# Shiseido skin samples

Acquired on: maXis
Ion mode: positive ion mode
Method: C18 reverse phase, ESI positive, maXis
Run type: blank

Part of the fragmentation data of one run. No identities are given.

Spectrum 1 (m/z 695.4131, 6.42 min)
211.063 | 16; 227.128 | 24; 239.053 | 23; 266.125 | 16; 283.087 | 19; 335.215 | 19; 355.139 | 15; 424.268 | 16; 479.319 | 17; 521.355 | 16; 547.223 | 18; 567.371 | 15; 577.338 | 17; 676.395 | 19; 682.858 | 20; 693.381 | 97; 693.421 | 61; 695.422 | 100

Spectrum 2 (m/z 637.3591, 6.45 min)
97.067 | 11; 123.079 | 15; 184.073 | 100; 185.079 | 11; 249.182 | 13; 272.097 | 10; 295.120 | 12; 427.262 | 12; 433.314 | 10; 465.245 | 18; 469.240 | 16; 474.751 | 10; 547.248 | 10; 575.632 | 10; 635.312 | 12; 635.372 | 34; 635.432 | 10; 637.356 | 74

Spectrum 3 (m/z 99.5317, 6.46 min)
79.017 | 67; 88.024 | 100; 97.009 | 53; 97.031 | 47

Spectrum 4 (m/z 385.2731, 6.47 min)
111.087 | 10; 123.123 | 11; 179.081 | 11; 181.081 | 11; 201.112 | 14; 217.077 | 18; 219.097 | 13; 245.070 | 21; 247.086 | 10; 263.079 | 47; 276.167 | 12; 327.225 | 10; 338.654 | 10; 346.101 | 10; 349.082 | 10; 355.712 | 10; 364.190 | 10; 385.274 | 100

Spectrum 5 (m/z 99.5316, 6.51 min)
79.017 | 31; 88.024 | 100; 90.525 | 20; 97.027 | 46; 97.567 | 3; 99.532 | 70

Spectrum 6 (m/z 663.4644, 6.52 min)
125.096 | 3; 179.140 | 3; 184.076 | 12; 193.157 | 3; 238.117 | 3; 241.150 | 2; 245.193 | 3; 307.189 | 2; 352.189 | 4; 369.194 | 3; 415.258 | 2; 475.315 | 4; 480.271 | 3; 647.423 | 2; 660.385 | 2; 661.359 | 10; 661.421 | 10; 663.462 | 100

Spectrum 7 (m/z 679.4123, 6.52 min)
177.117 | 7; 191.113 | 11; 335.241 | 8; 342.213 | 8; 347.221 | 7; 363.257 | 9; 369.224 | 8; 423.146 | 8; 425.293 | 10; 431.796 | 7; 466.242 | 8; 493.304 | 9; 521.294 | 10; 659.455 | 10; 663.419 | 7; 676.407 | 9; 677.417 | 34; 679.418 | 100

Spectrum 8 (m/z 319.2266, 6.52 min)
123.116 | 24; 137.131 | 23; 153.100 | 29; 169.071 | 32; 176.025 | 26; 178.101 | 21; 217.072 | 22; 230.925 | 25; 232.927 | 24; 241.938 | 23; 247.084 | 19; 249.086 | 21; 250.133 | 22; 277.169 | 21; 279.155 | 28; 290.167 | 22; 296.185 | 22; 319.230 | 100

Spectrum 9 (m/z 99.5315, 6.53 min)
79.016 | 33; 82.014 | 18; 83.019 | 8; 88.023 | 100; 88.060 | 19; 90.020 | 17; 97.028 | 47

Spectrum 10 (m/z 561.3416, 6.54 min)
95.072 | 7; 110.106 | 7; 191.110 | 9; 198.022 | 7; 212.112 | 7; 221.148 | 7; 227.055 | 9; 235.132 | 9; 295.084 | 7; 367.198 | 8; 380.722 | 7; 485.333 | 9; 558.312 | 10; 558.347 | 7; 559.317 | 21; 559.356 | 16; 559.401 | 16; 561.337 | 100

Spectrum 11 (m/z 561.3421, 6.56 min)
133.064 | 9; 227.129 | 9; 229.071 | 13; 333.149 | 13; 333.205 | 12; 348.193 | 10; 356.668 | 9; 387.227 | 9; 389.225 | 11; 391.177 | 13; 400.244 | 10; 405.256 | 8; 432.169 | 9; 535.112 | 9; 549.815 | 9; 559.306 | 12; 559.360 | 61; 561.342 | 100

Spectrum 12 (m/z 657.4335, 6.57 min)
123.117 | 46; 137.140 | 30; 161.128 | 26; 226.118 | 35; 275.158 | 27; 294.172 | 35; 431.258 | 30; 451.322 | 35; 453.338 | 53; 467.318 | 28; 545.294 | 26; 611.379 | 30; 636.395 | 30; 639.427 | 58; 640.436 | 27; 654.392 | 59; 655.412 | 100; 655.460 | 57

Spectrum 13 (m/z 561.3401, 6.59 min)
183.099 | 7; 195.007 | 7; 227.123 | 8; 235.135 | 7; 249.108 | 8; 253.147 | 7; 277.112 | 7; 305.169 | 7; 317.169 | 8; 329.280 | 7; 333.205 | 8; 348.191 | 8; 368.248 | 7; 437.272 | 7; 558.343 | 19; 559.349 | 13; 559.393 | 29; 561.342 | 100

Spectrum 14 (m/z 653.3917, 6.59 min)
107.090 | 10; 184.069 | 10; 247.079 | 10; 359.672 | 11; 435.239 | 13; 449.308 | 10; 461.100 | 10; 465.303 | 11; 505.521 | 10; 607.349 | 66; 608.354 | 14; 615.331 | 9; 650.383 | 10; 651.327 | 11; 651.381 | 29; 651.427 | 69; 651.481 | 10; 653.393 | 100

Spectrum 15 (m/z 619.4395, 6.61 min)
170.015 | 2; 207.135 | 2; 232.110 | 2; 317.174 | 2; 329.168 | 2; 337.168 | 2; 364.674 | 2; 369.112 | 2; 431.275 | 2; 432.280 | 2; 466.085 | 2; 562.614 | 2; 616.421 | 2; 616.800 | 2; 617.365 | 6; 617.392 | 7; 617.443 | 4; 619.438 | 100

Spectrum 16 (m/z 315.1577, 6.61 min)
91.054 | 21; 167.102 | 16; 171.034 | 12; 185.160 | 13; 193.033 | 12; 218.128 | 13; 227.060 | 12; 236.138 | 17; 245.077 | 12; 267.188 | 14; 267.999 | 15; 278.153 | 12; 283.087 | 18; 283.172 | 8; 296.944 | 15; 305.168 | 17; 313.185 | 18; 315.158 | 100

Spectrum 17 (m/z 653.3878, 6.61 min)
184.048 | 12; 223.136 | 11; 251.120 | 10; 288.205 | 11; 398.724 | 10; 430.336 | 10; 438.220 | 12; 445.769 | 11; 463.208 | 10; 465.304 | 10; 468.207 | 10; 552.287 | 10; 595.760 | 10; 607.347 | 38; 633.016 | 10; 651.386 | 40; 651.426 | 44; 653.387 | 100

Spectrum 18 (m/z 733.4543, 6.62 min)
111.080 | 5; 225.065 | 7; 241.082 | 8; 306.141 | 5; 307.165 | 6; 318.177 | 8; 360.162 | 6; 369.177 | 8; 405.232 | 6; 409.250 | 6; 497.291 | 6; 543.300 | 6; 561.329 | 6; 562.338 | 12; 620.309 | 6; 730.406 | 6; 731.431 | 33; 733.452 | 100

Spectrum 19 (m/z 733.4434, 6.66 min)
112.990 | 12; 189.111 | 13; 225.108 | 12; 249.147 | 15; 307.160 | 13; 351.219 | 14; 435.224 | 12; 493.334 | 18; 561.332 | 13; 593.371 | 14; 602.741 | 15; 618.014 | 12; 648.809 | 12; 673.341 | 12; 729.429 | 20; 730.456 | 21; 731.445 | 36; 733.445 | 100

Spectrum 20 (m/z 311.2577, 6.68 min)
95.085 | 11; 119.092 | 11; 134.107 | 12; 152.952 | 12; 165.093 | 10; 191.106 | 9; 203.052 | 13; 219.047 | 11; 235.093 | 10; 241.110 | 12; 251.231 | 11; 258.053 | 9; 263.009 | 10; 291.169 | 12; 309.167 | 9; 309.198 | 14; 309.698 | 9; 311.258 | 100

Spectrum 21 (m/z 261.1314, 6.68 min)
152.154 | 4; 152.949 | 13; 166.205 | 4; 167.885 | 4; 173.122 | 21; 176.088 | 17; 199.043 | 3; 200.105 | 20; 212.923 | 14; 225.983 | 14; 230.124 | 29; 249.133 | 24; 261.132 | 100

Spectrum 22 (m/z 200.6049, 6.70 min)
149.048 | 72; 173.121 | 95; 176.972 | 100

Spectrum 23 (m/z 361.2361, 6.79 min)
168.045 | 25; 192.999 | 27; 203.106 | 27; 219.057 | 27; 234.157 | 22; 255.092 | 22; 259.120 | 24; 265.132 | 22; 267.160 | 22; 271.153 | 24; 310.694 | 25; 318.690 | 22; 330.046 | 29; 337.197 | 26; 349.228 | 22; 350.210 | 26; 351.725 | 27; 361.237 | 100

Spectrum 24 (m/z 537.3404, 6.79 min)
173.106 | 5; 211.137 | 7; 217.129 | 5; 229.140 | 7; 299.098 | 5; 305.145 | 6; 343.246 | 5; 349.670 | 5; 355.175 | 6; 368.708 | 6; 377.234 | 8; 393.232 | 8; 473.243 | 7; 511.815 | 6; 534.313 | 6; 534.348 | 9; 535.357 | 35; 537.342 | 100

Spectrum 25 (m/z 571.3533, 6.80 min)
189.117 | 24; 227.128 | 24; 249.105 | 14; 365.201 | 15; 369.214 | 14; 381.223 | 22; 383.247 | 29; 384.243 | 18; 397.727 | 14; 398.393 | 14; 399.242 | 100; 400.235 | 34; 401.262 | 24; 467.833 | 15; 553.329 | 83; 554.329 | 16; 569.305 | 15; 569.378 | 54

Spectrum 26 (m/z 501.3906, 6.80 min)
153.121 | 5; 223.122 | 4; 227.106 | 4; 245.036 | 4; 281.105 | 3; 305.203 | 4; 317.210 | 6; 381.168 | 4; 411.233 | 5; 431.180 | 4; 433.161 | 4; 439.310 | 4; 475.751 | 3; 485.278 | 4; 499.269 | 4; 499.327 | 8; 499.377 | 82; 501.385 | 100

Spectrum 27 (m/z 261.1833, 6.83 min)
147.853 | 4; 163.156 | 17; 191.040 | 20; 196.913 | 20; 198.141 | 19; 241.191 | 13; 243.095 | 15; 244.054 | 5; 245.229 | 28; 251.173 | 9; 261.183 | 100

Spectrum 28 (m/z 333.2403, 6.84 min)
95.090 | 6; 116.039 | 9; 141.075 | 6; 185.054 | 7; 199.044 | 6; 201.076 | 14; 202.086 | 7; 205.107 | 7; 229.085 | 6; 229.120 | 6; 229.148 | 9; 295.169 | 6; 306.905 | 7; 311.176 | 10; 322.665 | 6; 322.690 | 6; 331.216 | 10; 333.239 | 100

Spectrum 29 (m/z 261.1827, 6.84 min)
154.830 | 10; 166.065 | 10; 175.977 | 26; 200.111 | 38; 206.977 | 38; 211.125 | 10; 221.084 | 49; 251.166 | 17; 261.179 | 100

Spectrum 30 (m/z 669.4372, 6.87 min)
279.194 | 12; 294.184 | 11; 329.170 | 11; 363.243 | 11; 397.223 | 12; 411.240 | 10; 481.320 | 10; 489.359 | 13; 509.321 | 18; 555.299 | 12; 565.348 | 21; 566.348 | 17; 579.363 | 11; 580.372 | 13; 621.379 | 11; 651.393 | 11; 667.414 | 37; 669.438 | 100

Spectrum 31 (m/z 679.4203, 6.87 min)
95.085 | 10; 175.151 | 11; 189.168 | 14; 263.163 | 14; 286.109 | 9; 335.141 | 10; 335.187 | 10; 361.192 | 10; 383.029 | 9; 392.209 | 10; 393.782 | 10; 493.302 | 10; 507.312 | 18; 561.337 | 10; 663.417 | 19; 677.424 | 56; 677.877 | 10; 679.422 | 100

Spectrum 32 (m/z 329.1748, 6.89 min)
153.007 | 8; 175.076 | 10; 212.061 | 9; 217.085 | 9; 231.207 | 9; 233.065 | 8; 245.084 | 14; 255.051 | 7; 255.076 | 8; 259.092 | 17; 291.165 | 15; 295.172 | 10; 296.178 | 17; 299.911 | 15; 301.120 | 16; 312.908 | 8; 317.088 | 9; 329.175 | 100

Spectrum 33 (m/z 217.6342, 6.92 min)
81.069 | 25; 95.086 | 19; 98.973 | 17; 105.070 | 27; 109.100 | 30; 123.116 | 30; 131.001 | 59; 137.137 | 20; 149.010 | 43; 167.022 | 100; 173.926 | 33; 176.127 | 18; 185.034 | 28; 187.121 | 38; 199.150 | 20

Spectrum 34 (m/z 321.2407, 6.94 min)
97.066 | 7; 125.099 | 6; 145.108 | 6; 151.112 | 6; 187.085 | 7; 219.052 | 8; 229.076 | 6; 237.074 | 6; 251.153 | 7; 259.171 | 7; 275.122 | 7; 279.249 | 10; 287.684 | 8; 289.178 | 6; 300.110 | 7; 319.221 | 17; 319.686 | 6; 321.238 | 100

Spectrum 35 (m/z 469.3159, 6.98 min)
127.077 | 11; 167.086 | 10; 175.144 | 10; 199.118 | 10; 245.077 | 12; 283.164 | 19; 310.142 | 13; 326.189 | 10; 335.100 | 10; 358.234 | 10; 366.675 | 12; 367.077 | 11; 432.727 | 13; 437.730 | 10; 453.336 | 15; 467.257 | 17; 467.317 | 26; 469.321 | 100

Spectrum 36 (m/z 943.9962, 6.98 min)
225.177 | 27; 228.094 | 19; 263.089 | 18; 317.175 | 19; 331.127 | 24; 355.138 | 27; 377.217 | 24; 387.237 | 21; 417.216 | 21; 443.267 | 21; 509.312 | 31; 528.276 | 19; 857.659 | 18; 883.566 | 21; 936.523 | 20; 939.600 | 21; 941.557 | 41; 943.987 | 100

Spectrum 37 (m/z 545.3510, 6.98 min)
135.117 | 6; 145.091 | 6; 163.014 | 6; 167.104 | 6; 177.128 | 6; 261.159 | 6; 287.173 | 6; 294.182 | 6; 310.186 | 7; 338.882 | 6; 345.257 | 6; 358.979 | 8; 380.724 | 6; 423.764 | 7; 525.794 | 7; 543.326 | 21; 543.355 | 16; 545.344 | 100

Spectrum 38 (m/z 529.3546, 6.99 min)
101.062 | 12; 135.115 | 11; 144.995 | 11; 191.176 | 11; 220.080 | 12; 223.137 | 11; 249.148 | 17; 274.174 | 15; 293.880 | 11; 332.172 | 14; 361.225 | 11; 373.689 | 11; 387.246 | 12; 507.525 | 11; 512.799 | 11; 527.294 | 11; 527.338 | 48; 529.348 | 100

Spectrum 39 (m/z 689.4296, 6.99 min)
133.093 | 9; 159.075 | 10; 163.116 | 11; 175.110 | 14; 215.102 | 11; 260.111 | 14; 279.155 | 10; 319.144 | 10; 404.249 | 12; 445.220 | 16; 465.291 | 12; 477.211 | 12; 577.262 | 11; 674.420 | 9; 686.441 | 12; 687.358 | 15; 687.436 | 57; 689.423 | 100

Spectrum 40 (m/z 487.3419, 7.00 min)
111.083 | 6; 147.117 | 5; 153.086 | 6; 187.151 | 8; 193.055 | 5; 237.160 | 7; 238.222 | 5; 251.134 | 6; 396.230 | 7; 404.344 | 6; 435.843 | 5; 449.343 | 6; 463.180 | 5; 467.352 | 6; 469.249 | 6; 485.117 | 8; 485.321 | 23; 487.339 | 100

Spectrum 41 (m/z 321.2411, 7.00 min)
173.128 | 10; 182.081 | 11; 201.164 | 8; 233.072 | 10; 239.028 | 6; 239.087 | 13; 245.066 | 8; 247.088 | 13; 263.151 | 13; 280.050 | 7; 283.200 | 7; 295.202 | 6; 303.140 | 5; 303.179 | 11; 303.268 | 7; 304.192 | 17; 318.856 | 10; 321.240 | 100

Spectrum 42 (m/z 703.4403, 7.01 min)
123.085 | 8; 229.132 | 9; 231.130 | 13; 249.136 | 8; 377.185 | 12; 407.200 | 9; 415.168 | 9; 421.226 | 11; 437.342 | 12; 510.387 | 9; 521.277 | 11; 527.335 | 11; 614.345 | 9; 617.373 | 9; 620.306 | 10; 700.437 | 11; 701.439 | 47; 703.437 | 100

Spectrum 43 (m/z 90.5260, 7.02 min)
87.949 | 40; 88.023 | 100

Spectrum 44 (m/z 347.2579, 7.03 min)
97.102 | 7; 113.097 | 7; 121.099 | 7; 159.119 | 9; 181.158 | 8; 186.099 | 10; 217.073 | 8; 235.082 | 18; 236.134 | 9; 247.110 | 8; 256.187 | 9; 259.067 | 8; 263.079 | 12; 267.077 | 7; 281.185 | 9; 308.910 | 9; 327.719 | 8; 347.255 | 100

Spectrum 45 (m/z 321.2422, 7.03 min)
93.069 | 15; 114.861 | 4; 141.053 | 29; 193.144 | 4; 214.923 | 20; 241.935 | 16; 253.160 | 22; 259.057 | 10; 263.198 | 20; 293.166 | 21; 303.065 | 7; 314.707 | 19; 319.248 | 19; 319.275 | 6; 321.240 | 100

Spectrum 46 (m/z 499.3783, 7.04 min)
109.100 | 7; 139.073 | 7; 184.086 | 7; 189.115 | 7; 221.186 | 8; 271.145 | 7; 299.087 | 6; 309.286 | 6; 366.776 | 9; 383.252 | 6; 411.202 | 6; 436.302 | 7; 443.307 | 6; 447.317 | 7; 478.264 | 6; 487.749 | 7; 497.362 | 37; 499.376 | 100

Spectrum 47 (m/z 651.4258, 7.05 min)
184.070 | 3; 221.049 | 3; 221.177 | 3; 223.133 | 4; 227.131 | 3; 229.099 | 3; 343.242 | 4; 351.215 | 5; 367.178 | 3; 392.680 | 4; 427.271 | 4; 493.343 | 3; 537.261 | 3; 648.352 | 5; 648.425 | 10; 649.391 | 11; 649.430 | 15; 651.424 | 100

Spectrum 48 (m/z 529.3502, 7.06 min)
219.210 | 10; 233.119 | 19; 309.252 | 10; 328.139 | 11; 339.251 | 11; 355.215 | 11; 355.256 | 12; 357.200 | 14; 385.188 | 14; 435.320 | 10; 443.685 | 10; 464.157 | 10; 484.719 | 11; 498.502 | 11; 500.826 | 10; 507.508 | 19; 527.368 | 36; 529.347 | 100

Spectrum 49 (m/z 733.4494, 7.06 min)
241.107 | 10; 249.117 | 14; 253.258 | 10; 391.249 | 10; 431.230 | 9; 475.262 | 12; 496.203 | 9; 515.360 | 10; 531.330 | 11; 532.322 | 9; 543.415 | 10; 545.316 | 10; 579.357 | 9; 587.356 | 10; 715.426 | 10; 730.448 | 9; 731.440 | 100; 733.445 | 50

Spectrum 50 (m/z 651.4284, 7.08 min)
135.115 | 3; 155.120 | 4; 192.078 | 4; 230.109 | 4; 259.166 | 4; 277.213 | 5; 371.184 | 4; 379.251 | 4; 402.241 | 4; 449.335 | 3; 489.349 | 3; 492.281 | 4; 493.320 | 5; 648.377 | 5; 648.427 | 4; 649.419 | 23; 649.471 | 9; 651.421 | 100

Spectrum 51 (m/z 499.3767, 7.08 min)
125.098 | 5; 155.089 | 5; 168.860 | 5; 205.098 | 7; 207.096 | 4; 241.143 | 5; 251.077 | 5; 302.126 | 6; 316.147 | 6; 319.161 | 4; 332.193 | 5; 352.164 | 6; 352.706 | 5; 489.263 | 5; 489.315 | 5; 490.300 | 6; 497.362 | 42; 499.375 | 100

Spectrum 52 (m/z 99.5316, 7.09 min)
79.018 | 56; 88.023 | 32; 88.171 | 9; 88.203 | 6; 88.295 | 4; 90.526 | 64; 99.531 | 100

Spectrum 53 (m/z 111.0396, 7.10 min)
87.006 | 32; 88.024 | 100

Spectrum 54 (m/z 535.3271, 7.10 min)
235.136 | 16; 275.180 | 10; 282.159 | 9; 305.141 | 11; 327.228 | 13; 337.225 | 9; 348.149 | 9; 365.163 | 11; 377.233 | 15; 383.991 | 12; 391.208 | 29; 439.859 | 11; 500.340 | 10; 505.279 | 10; 532.373 | 11; 533.345 | 43; 533.370 | 37; 535.325 | 100

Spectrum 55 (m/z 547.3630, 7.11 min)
165.093 | 12; 203.134 | 10; 233.116 | 11; 255.049 | 11; 305.207 | 10; 319.224 | 13; 333.163 | 10; 344.222 | 10; 405.264 | 12; 417.249 | 9; 431.313 | 10; 457.180 | 9; 458.229 | 9; 502.267 | 11; 544.408 | 11; 545.345 | 72; 545.409 | 35; 547.364 | 100

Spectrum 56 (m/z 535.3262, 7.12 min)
101.119 | 9; 107.088 | 11; 181.087 | 13; 181.196 | 9; 215.086 | 12; 221.159 | 9; 233.053 | 9; 277.219 | 11; 323.195 | 10; 409.728 | 11; 427.372 | 9; 484.815 | 9; 487.289 | 9; 532.370 | 17; 532.938 | 9; 533.342 | 43; 533.385 | 30; 535.328 | 100

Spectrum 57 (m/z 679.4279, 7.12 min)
97.065 | 9; 137.132 | 10; 184.073 | 10; 185.082 | 10; 191.109 | 11; 244.116 | 9; 297.198 | 8; 345.697 | 9; 347.265 | 9; 367.176 | 8; 379.212 | 10; 633.430 | 8; 661.448 | 8; 663.452 | 9; 676.448 | 14; 677.422 | 63; 677.459 | 47; 679.418 | 100

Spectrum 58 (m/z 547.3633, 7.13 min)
109.102 | 8; 183.104 | 8; 209.132 | 8; 229.082 | 7; 300.170 | 8; 401.227 | 8; 405.251 | 12; 421.286 | 9; 429.261 | 8; 438.341 | 7; 445.252 | 10; 446.300 | 8; 471.301 | 7; 544.407 | 9; 545.343 | 30; 545.378 | 31; 545.406 | 26; 547.357 | 100

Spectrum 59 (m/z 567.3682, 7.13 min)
95.083 | 13; 213.164 | 15; 216.111 | 13; 221.158 | 12; 227.058 | 13; 234.193 | 14; 264.092 | 15; 297.163 | 15; 323.149 | 23; 333.170 | 17; 337.154 | 15; 361.228 | 12; 399.239 | 24; 434.742 | 15; 448.762 | 14; 564.356 | 15; 565.375 | 55; 567.366 | 100

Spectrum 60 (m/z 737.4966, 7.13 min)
227.055 | 8; 265.087 | 7; 287.087 | 8; 325.188 | 9; 404.291 | 8; 405.230 | 8; 437.217 | 8; 461.289 | 8; 477.358 | 7; 491.319 | 7; 549.359 | 8; 553.356 | 7; 686.364 | 9; 733.435 | 11; 734.434 | 10; 734.479 | 14; 735.457 | 41; 737.490 | 100

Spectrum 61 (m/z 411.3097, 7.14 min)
111.115 | 5; 125.098 | 6; 149.133 | 4; 152.989 | 6; 189.118 | 4; 213.108 | 4; 213.149 | 4; 223.066 | 4; 265.071 | 4; 267.214 | 5; 284.054 | 4; 320.115 | 4; 342.693 | 4; 346.166 | 4; 372.704 | 6; 391.212 | 8; 399.360 | 4; 411.307 | 100

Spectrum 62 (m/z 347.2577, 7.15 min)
149.132 | 19; 159.001 | 26; 167.102 | 19; 171.034 | 18; 187.148 | 16; 217.075 | 16; 219.014 | 18; 227.055 | 18; 230.080 | 18; 234.892 | 18; 243.021 | 16; 297.248 | 15; 301.211 | 37; 325.211 | 22; 328.200 | 19; 339.138 | 17; 345.280 | 22; 347.254 | 100

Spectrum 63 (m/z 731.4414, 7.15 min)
121.098 | 10; 273.075 | 11; 276.172 | 11; 290.175 | 11; 367.239 | 13; 421.219 | 17; 476.277 | 11; 484.338 | 13; 499.405 | 11; 570.702 | 11; 707.428 | 11; 713.464 | 13; 727.432 | 14; 727.499 | 11; 728.432 | 16; 729.414 | 26; 729.470 | 42; 731.432 | 100

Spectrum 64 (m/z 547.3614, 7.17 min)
125.093 | 6; 189.169 | 5; 227.124 | 7; 235.129 | 7; 245.152 | 5; 255.151 | 5; 257.183 | 5; 301.184 | 8; 320.224 | 7; 327.194 | 6; 339.199 | 6; 362.058 | 6; 362.190 | 6; 505.255 | 5; 510.364 | 6; 545.334 | 15; 545.410 | 16; 547.359 | 100

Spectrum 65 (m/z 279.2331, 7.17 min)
95.085 | 57; 107.085 | 51; 123.116 | 28; 137.126 | 44; 147.115 | 41; 151.146 | 23; 152.067 | 33; 166.088 | 51; 173.129 | 41; 209.147 | 24; 223.169 | 34; 246.155 | 44; 247.146 | 39; 255.135 | 32; 263.080 | 33; 269.142 | 26; 270.148 | 28; 279.236 | 100

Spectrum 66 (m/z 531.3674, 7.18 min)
94.076 | 10; 123.115 | 14; 131.094 | 10; 219.138 | 10; 235.131 | 20; 261.187 | 10; 319.230 | 15; 321.244 | 11; 376.234 | 10; 387.248 | 21; 442.251 | 10; 495.388 | 10; 498.477 | 10; 508.006 | 12; 509.222 | 11; 528.374 | 10; 529.348 | 97; 531.363 | 100

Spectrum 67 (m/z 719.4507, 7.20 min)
253.117 | 5; 323.187 | 9; 423.294 | 5; 433.300 | 5; 471.310 | 6; 476.369 | 6; 491.255 | 6; 493.325 | 12; 512.771 | 8; 545.339 | 7; 547.370 | 6; 561.328 | 5; 563.278 | 5; 673.452 | 6; 709.381 | 5; 716.469 | 7; 717.448 | 47; 719.451 | 100

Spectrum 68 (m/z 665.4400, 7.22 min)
99.047 | 3; 159.113 | 3; 184.072 | 3; 267.118 | 3; 267.171 | 4; 279.192 | 4; 335.220 | 4; 345.237 | 3; 350.862 | 3; 369.220 | 3; 393.232 | 3; 465.348 | 3; 493.325 | 4; 565.367 | 3; 662.428 | 3; 662.461 | 4; 663.459 | 15; 665.438 | 100

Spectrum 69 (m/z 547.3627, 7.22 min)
179.073 | 5; 215.181 | 4; 301.171 | 4; 303.190 | 4; 319.194 | 4; 320.225 | 6; 344.183 | 5; 349.175 | 4; 355.253 | 6; 405.219 | 7; 431.279 | 4; 451.190 | 5; 466.265 | 7; 505.278 | 4; 513.322 | 4; 545.345 | 17; 545.412 | 24; 547.359 | 100

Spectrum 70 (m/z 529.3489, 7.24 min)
109.106 | 12; 181.053 | 8; 191.174 | 8; 229.751 | 12; 233.116 | 9; 262.923 | 8; 285.182 | 8; 319.221 | 18; 320.214 | 9; 339.985 | 9; 355.244 | 12; 357.245 | 10; 413.268 | 9; 432.279 | 10; 527.336 | 17; 527.360 | 24; 527.403 | 14; 529.348 | 100

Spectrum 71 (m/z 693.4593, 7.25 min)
181.039 | 19; 211.060 | 18; 245.144 | 19; 253.113 | 20; 365.193 | 16; 370.742 | 17; 399.237 | 19; 419.243 | 17; 467.320 | 22; 513.297 | 18; 527.342 | 18; 529.313 | 16; 657.458 | 20; 661.425 | 16; 690.384 | 17; 690.448 | 55; 691.435 | 100; 691.490 | 60

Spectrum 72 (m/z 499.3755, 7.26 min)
175.145 | 3; 185.149 | 4; 210.125 | 3; 217.154 | 3; 247.083 | 3; 267.090 | 3; 297.169 | 4; 371.183 | 3; 373.255 | 3; 393.265 | 3; 395.257 | 3; 401.257 | 3; 422.836 | 3; 441.332 | 3; 462.250 | 6; 494.194 | 3; 497.359 | 20; 499.375 | 100

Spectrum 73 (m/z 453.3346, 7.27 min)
97.099 | 6; 153.012 | 8; 154.122 | 6; 191.179 | 7; 222.082 | 6; 240.248 | 7; 245.065 | 6; 286.176 | 6; 303.218 | 9; 349.185 | 7; 376.809 | 6; 385.187 | 7; 389.852 | 6; 390.265 | 6; 395.290 | 46; 396.285 | 8; 451.315 | 10; 453.333 | 100

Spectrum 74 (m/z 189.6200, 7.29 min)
95.084 | 37; 97.097 | 40; 109.101 | 16; 143.995 | 30; 149.132 | 34; 162.007 | 32; 168.058 | 5; 178.823 | 50; 179.110 | 28; 187.116 | 100
